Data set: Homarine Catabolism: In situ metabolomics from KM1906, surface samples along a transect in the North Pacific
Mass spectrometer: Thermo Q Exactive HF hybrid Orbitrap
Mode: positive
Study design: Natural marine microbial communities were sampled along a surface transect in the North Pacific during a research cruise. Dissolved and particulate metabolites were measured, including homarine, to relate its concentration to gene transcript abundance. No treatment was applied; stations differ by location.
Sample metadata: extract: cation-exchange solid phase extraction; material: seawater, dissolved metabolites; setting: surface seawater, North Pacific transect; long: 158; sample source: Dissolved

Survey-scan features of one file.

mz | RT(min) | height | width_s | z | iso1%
100.076 | 7.15 | 2.2e5 | 4 | - | -
112.062 | 7.22 | 1.0e5 | 13 | - | -
118.066 | 7.25 | 1.2e6 | 4 | - | -
100.076 | 7.25 | 2.3e5 | 29 | - | -
89.108 | 7.30 | 2.4e5 | 161 | - | -
118.066 | 7.33 | 1.4e6 | 10 | - | -
194.085 | 7.33 | 3.2e5 | 217 | 1 | 12
339.346 | 7.33 | 1.7e5 | 698 | - | -
97.085 | 7.34 | 1.2e5 | 32 | - | -
142.080 | 7.34 | 1.0e5 | 3 | - | -
100.937 | 7.34 | 9.4e4 | 18 | - | -
119.992 | 7.36 | 1.2e5 | 22 | - | -
165.988 | 7.36 | 8.8e4 | 21 | - | -
181.012 | 7.39 | 5.0e7 | 22 | 1 | 3
130.159 | 7.39 | 2.8e5 | 61 | - | -
180.008 | 7.40 | 9.2e5 | 23 | - | -
141.114 | 7.40 | 1.3e5 | 80 | - | -
80.050 | 7.40 | 8.1e4 | 71 | - | -
96.081 | 7.43 | 3.1e5 | 17 | - | -
88.076 | 7.45 | 5.1e5 | 18 | - | -
272.970 | 7.45 | 1.4e5 | 731 | - | -
86.061 | 7.48 | 2.0e5 | 88 | - | -
123.103 | 7.50 | 1.2e5 | 23 | - | -
75.056 | 7.50 | 8.7e4 | 40 | - | -
118.066 | 7.51 | 1.2e6 | 11 | - | -
338.342 | 7.53 | 6.1e5 | 979 | - | -
118.087 | 7.54 | 3.8e7 | 23 | 1 | 5
124.100 | 7.54 | 1.4e7 | 22 | - | -
123.097 | 7.54 | 3.6e5 | 21 | - | -
119.084 | 7.54 | 1.3e5 | 24 | - | -
171.113 | 7.59 | 9.1e5 | 230 | 1 | 10
88.076 | 7.62 | 5.0e5 | 157 | 1 | 5
140.046 | 7.62 | 1.0e5 | 22 | - | -
133.099 | 7.63 | 2.2e5 | 20 | - | -
64.017 | 7.65 | 1.8e5 | 69 | - | -
100.076 | 7.68 | 1.8e5 | 4 | - | -
139.143 | 7.68 | 1.5e5 | 9 | - | -
139.143 | 7.76 | 1.7e5 | 7 | - | -
112.062 | 7.81 | 7.9e4 | 22 | - | -
197.067 | 7.84 | 1.6e5 | 23 | 1 | 9
96.081 | 7.90 | 2.1e5 | 6 | - | -
139.143 | 7.90 | 1.9e5 | 9 | 1 | 8
100.076 | 7.92 | 2.3e5 | 204 | - | -
115.047 | 7.96 | 2.0e5 | 20 | - | -
138.055 | 7.98 | 1.1e5 | 12 | - | -
140.034 | 7.98 | 1.0e5 | 21 | - | -
124.100 | 7.99 | 8.4e4 | 4 | - | -
96.081 | 8.01 | 2.2e5 | 12 | - | -
138.055 | 8.03 | 1.4e5 | 10 | - | -
128.071 | 8.03 | 1.0e5 | 11 | - | -
141.114 | 8.03 | 1.0e5 | 14 | - | -
130.159 | 8.04 | 2.3e5 | 399 | - | -
146.081 | 8.07 | 9.4e4 | 23 | - | -
191.090 | 8.07 | 8.1e4 | 21 | - | -
208.116 | 8.09 | 9.1e4 | 21 | - | -
234.077 | 8.18 | 6.2e5 | 247 | - | -
96.081 | 8.23 | 2.2e5 | 9 | - | -
75.101 | 8.23 | 1.6e5 | 13 | - | -
141.114 | 8.23 | 8.1e4 | 13 | - | -
75.056 | 8.28 | 1.2e5 | 68 | - | -
112.062 | 8.39 | 1.8e5 | 10 | - | -
102.128 | 8.39 | 1.4e5 | 156 | - | -
162.113 | 8.40 | 8.2e4 | 21 | - | -
141.114 | 8.42 | 8.2e4 | 4 | - | -
155.054 | 8.44 | 2.5e6 | 20 | 1 | 5
177.036 | 8.44 | 5.9e5 | 16 | 1 | 5
75.101 | 8.44 | 2.2e5 | 41 | - | -
96.081 | 8.44 | 2.0e5 | 74 | - | -
200.112 | 8.44 | 1.2e5 | 21 | - | -
141.114 | 8.48 | 9.1e4 | 81 | - | -
122.082 | 8.54 | 1.9e6 | 20 | 1 | 5
104.071 | 8.56 | 3.0e6 | 254 | - | -
190.108 | 8.57 | 5.4e5 | 182 | - | -
97.992 | 8.57 | 1.5e5 | 68 | - | -
121.032 | 8.61 | 7.2e5 | 19 | 1 | 5
124.898 | 8.61 | 3.2e5 | 23 | - | -
126.896 | 8.64 | 3.2e5 | 24 | - | -
125.071 | 8.67 | 1.6e5 | 49 | - | -
160.097 | 8.67 | 9.3e4 | 19 | - | -
120.066 | 8.76 | 1.3e5 | 6 | - | -
80.132 | 8.84 | 2.0e5 | 18 | 1 | 7
126.137 | 8.86 | 6.2e5 | 18 | 1 | 6
106.087 | 8.87 | 2.6e5 | 15 | - | -
61.040 | 8.93 | 1.9e5 | 11 | - | -
75.056 | 8.93 | 1.2e5 | 21 | - | -
120.066 | 8.95 | 2.3e5 | 15 | - | -
84.064 | 8.95 | 1.4e5 | 55 | - | -
224.128 | 8.95 | 1.0e5 | 18 | - | -
155.082 | 9.05 | 1.2e5 | 17 | - | -
180.984 | 9.11 | 1.5e5 | 17 | - | -
154.050 | 9.11 | 9.8e4 | 18 | - | -
218.937 | 9.13 | 9.0e4 | 42 | - | -
194.118 | 9.14 | 4.9e5 | 23 | 1 | 13
278.903 | 9.14 | 1.4e5 | 35 | - | -
144.928 | 9.17 | 9.1e4 | 37 | - | -
121.102 | 9.19 | 2.2e5 | 16 | - | -
137.984 | 9.19 | 9.7e4 | 30 | - | -
128.954 | 9.20 | 1.0e6 | 39 | - | -
122.109 | 9.20 | 9.7e5 | 16 | - | -
116.071 | 9.20 | 2.4e5 | 17 | - | -
183.965 | 9.20 | 1.1e5 | 18 | - | -
356.881 | 9.20 | 7.6e4 | 32 | - | -
123.115 | 9.22 | 4.0e6 | 16 | 1 | 6
138.974 | 9.23 | 4.8e5 | 16 | 1 | 3
77.110 | 9.23 | 2.4e5 | 17 | 1 | 7
105.074 | 9.23 | 1.4e5 | 237 | - | -
62.983 | 9.25 | 2.8e5 | 26 | - | -
112.062 | 9.25 | 2.3e5 | 11 | - | -
95.025 | 9.27 | 3.3e5 | 21 | - | -
113.035 | 9.28 | 3.3e5 | 18 | 1 | 7
86.061 | 9.28 | 2.3e5 | 128 | - | -
119.069 | 9.28 | 1.3e5 | 281 | - | -
102.128 | 9.30 | 1.3e5 | 58 | - | -
75.101 | 9.33 | 2.1e5 | 21 | - | -
125.071 | 9.38 | 1.5e5 | 19 | - | -
75.056 | 9.39 | 1.3e5 | 35 | - | -
292.036 | 9.44 | 1.1e5 | 31 | - | -
212.095 | 9.49 | 3.9e6 | 249 | - | -
61.040 | 9.50 | 2.1e5 | 33 | - | -
213.099 | 9.58 | 3.0e5 | 235 | - | -
96.081 | 9.58 | 1.4e5 | 20 | - | -
198.011 | 9.58 | 9.2e4 | 25 | - | -
156.984 | 9.58 | 7.8e4 | 24 | - | -
132.102 | 9.62 | 2.4e5 | 24 | - | -
102.128 | 9.62 | 9.8e4 | 101 | - | -
89.035 | 9.65 | 1.1e5 | 17 | - | -
80.949 | 9.68 | 5.6e5 | 31 | - | -
82.946 | 9.70 | 2.0e5 | 30 | - | -
138.907 | 9.71 | 8.1e4 | 28 | - | -
61.040 | 9.82 | 2.2e5 | 130 | - | -
141.074 | 9.84 | 1.4e5 | 4 | - | -
140.959 | 9.84 | 1.2e5 | 28 | - | -
181.011 | 9.84 | 9.9e4 | 4 | - | -
135.048 | 9.85 | 3.9e6 | 15 | 1 | 5
139.123 | 9.85 | 1.9e5 | 25 | - | -
162.113 | 9.85 | 8.4e4 | 16 | - | -
96.081 | 9.92 | 1.5e5 | 70 | - | -
144.982 | 9.95 | 3.5e5 | 276 | - | -
144.928 | 9.95 | 1.0e5 | 12 | - | -
84.064 | 9.97 | 1.3e5 | 64 | - | -
64.017 | 9.98 | 3.2e5 | 37 | - | -
146.980 | 9.98 | 1.7e5 | 33 | - | -
112.062 | 10.00 | 1.7e5 | 12 | - | -
129.066 | 10.00 | 1.2e5 | 16 | - | -
99.056 | 10.00 | 8.0e4 | 262 | - | -
98.072 | 10.01 | 1.7e5 | 204 | - | -
86.061 | 10.03 | 2.2e5 | 54 | - | -
75.056 | 10.11 | 1.4e5 | 44 | - | -
169.072 | 10.12 | 5.9e5 | 16 | 1 | 6
191.054 | 10.14 | 2.2e5 | 17 | - | -
139.123 | 10.21 | 1.6e5 | 5 | - | -
275.992 | 10.32 | 2.7e5 | 15 | 1 | 10
146.980 | 10.32 | 1.5e5 | 110 | - | -
88.076 | 10.39 | 3.2e5 | 39 | - | -
64.017 | 10.39 | 2.8e5 | 9 | - | -
204.054 | 10.40 | 1.1e5 | 92 | - | -
115.123 | 10.42 | 1.4e5 | 8 | - | -
75.056 | 10.54 | 1.5e5 | 23 | - | -
97.017 | 10.64 | 8.1e4 | 87 | - | -
98.072 | 10.70 | 1.9e5 | 35 | - | -
111.092 | 10.70 | 1.8e5 | 37 | - | -
86.061 | 10.70 | 1.6e5 | 32 | - | -
89.108 | 10.84 | 1.2e5 | 15 | - | -
112.062 | 10.87 | 1.3e5 | 10 | - | -
100.113 | 10.90 | 1.8e5 | 20 | - | -
179.074 | 10.90 | 8.0e4 | 16 | - | -
125.071 | 10.97 | 1.3e5 | 61 | - | -
88.076 | 11.00 | 3.1e5 | 42 | - | -
193.053 | 11.01 | 9.3e4 | 15 | - | -
93.074 | 11.03 | 2.0e6 | 16 | 1 | 3
137.038 | 11.03 | 1.3e5 | 17 | - | -
89.108 | 11.03 | 1.1e5 | 12 | - | -
90.056 | 11.03 | 8.2e4 | 19 | - | -
157.074 | 11.04 | 6.6e5 | 20 | 1 | 7
132.077 | 11.04 | 2.7e5 | 15 | - | -
111.069 | 11.04 | 1.9e5 | 17 | - | -
84.064 | 11.06 | 1.3e5 | 86 | - | -
105.043 | 11.06 | 8.3e4 | 147 | - | -
98.072 | 11.12 | 2.2e5 | 27 | - | -
151.062 | 11.12 | 8.0e4 | 15 | - | -
75.101 | 11.14 | 1.8e5 | 78 | - | -
130.047 | 11.17 | 7.0e5 | 18 | 1 | 3
174.011 | 11.17 | 3.4e5 | 18 | - | -
152.029 | 11.17 | 3.0e5 | 17 | - | -
294.952 | 11.28 | 8.4e4 | 162 | - | -
356.881 | 11.31 | 1.0e5 | 149 | - | -
98.072 | 11.34 | 2.1e5 | 5 | - | -
137.984 | 11.34 | 1.6e5 | 90 | - | -
218.937 | 11.40 | 1.4e5 | 158 | - | -
89.108 | 11.43 | 1.2e5 | 131 | - | -
146.093 | 11.43 | 1.1e5 | 16 | - | -
300.885 | 11.43 | 9.0e4 | 108 | - | -
365.106 | 11.47 | 9.5e4 | 118 | - | -
419.002 | 11.58 | 1.1e5 | 17 | - | -
112.062 | 11.59 | 2.0e5 | 13 | - | -
103.062 | 11.59 | 1.7e5 | 29 | - | -
64.017 | 11.61 | 3.5e5 | 73 | - | -
431.033 | 11.61 | 3.4e5 | 15 | - | -
453.015 | 11.61 | 3.2e5 | 16 | - | -
100.076 | 11.61 | 2.2e5 | 67 | - | -
